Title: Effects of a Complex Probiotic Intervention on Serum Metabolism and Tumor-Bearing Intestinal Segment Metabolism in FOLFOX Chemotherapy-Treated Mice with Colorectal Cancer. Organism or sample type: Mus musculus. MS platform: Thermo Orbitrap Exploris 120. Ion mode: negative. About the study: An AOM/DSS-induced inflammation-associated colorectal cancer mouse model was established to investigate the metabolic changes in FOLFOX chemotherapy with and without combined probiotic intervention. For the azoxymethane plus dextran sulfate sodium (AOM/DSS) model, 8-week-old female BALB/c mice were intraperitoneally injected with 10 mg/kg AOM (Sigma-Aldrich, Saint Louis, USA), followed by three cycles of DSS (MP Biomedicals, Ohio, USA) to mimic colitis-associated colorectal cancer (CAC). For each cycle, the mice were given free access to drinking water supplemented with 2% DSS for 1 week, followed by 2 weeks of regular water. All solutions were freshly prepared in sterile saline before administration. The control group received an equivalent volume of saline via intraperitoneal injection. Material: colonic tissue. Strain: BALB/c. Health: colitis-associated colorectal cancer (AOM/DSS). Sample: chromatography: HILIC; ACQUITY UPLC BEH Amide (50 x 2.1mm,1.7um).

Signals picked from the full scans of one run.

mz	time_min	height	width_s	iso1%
247.058	0.98	5.3e5	7	-
361.052	0.98	4.8e5	5	-
265.067	0.98	4.6e5	5	-
376.087	0.98	4.1e5	5	-
203.011	0.98	4.1e5	5	-
187.037	0.98	4.0e5	5	-
225.076	0.98	3.6e5	7	-
262.092	0.98	3.1e5	5	-
72.009	0.98	2.6e5	24	-
117.928	0.98	2.5e5	19	-
250.032	0.98	2.4e5	4	-
261.043	0.98	2.4e5	5	-
97.040	0.98	2.1e5	14	-
455.240	0.98	2.0e5	14	-
412.072	0.98	1.8e5	6	-
393.113	0.98	1.8e5	3	-
323.061	0.98	1.5e5	5	-
413.055	0.99	8.7e5	11	18
95.025	0.99	2.1e5	13	-
114.936	1.00	2.3e5	7	-
162.939	1.00	1.9e5	9	-
155.001	1.01	1.0e6	21	-
201.025	1.01	9.2e5	15	-
217.002	1.01	8.2e5	13	-
146.965	1.01	5.0e5	11	-
159.029	1.01	3.6e5	11	-
144.030	1.01	3.1e5	23	-
143.991	1.01	3.0e5	15	-
762.580	1.01	2.5e5	15	-
123.902	1.01	2.4e5	26	-
203.022	1.01	1.6e5	11	-
207.952	1.01	1.6e5	8	-
124.991	1.02	1.5e6	3	-
131.034	1.02	4.3e5	11	-
149.045	1.04	1.3e6	5	-
209.066	1.04	5.8e5	4	-
238.048	1.05	7.0e5	5	-
116.972	1.05	4.7e5	4	-
118.969	1.05	1.9e5	3	-
119.946	1.06	8.4e5	4	-
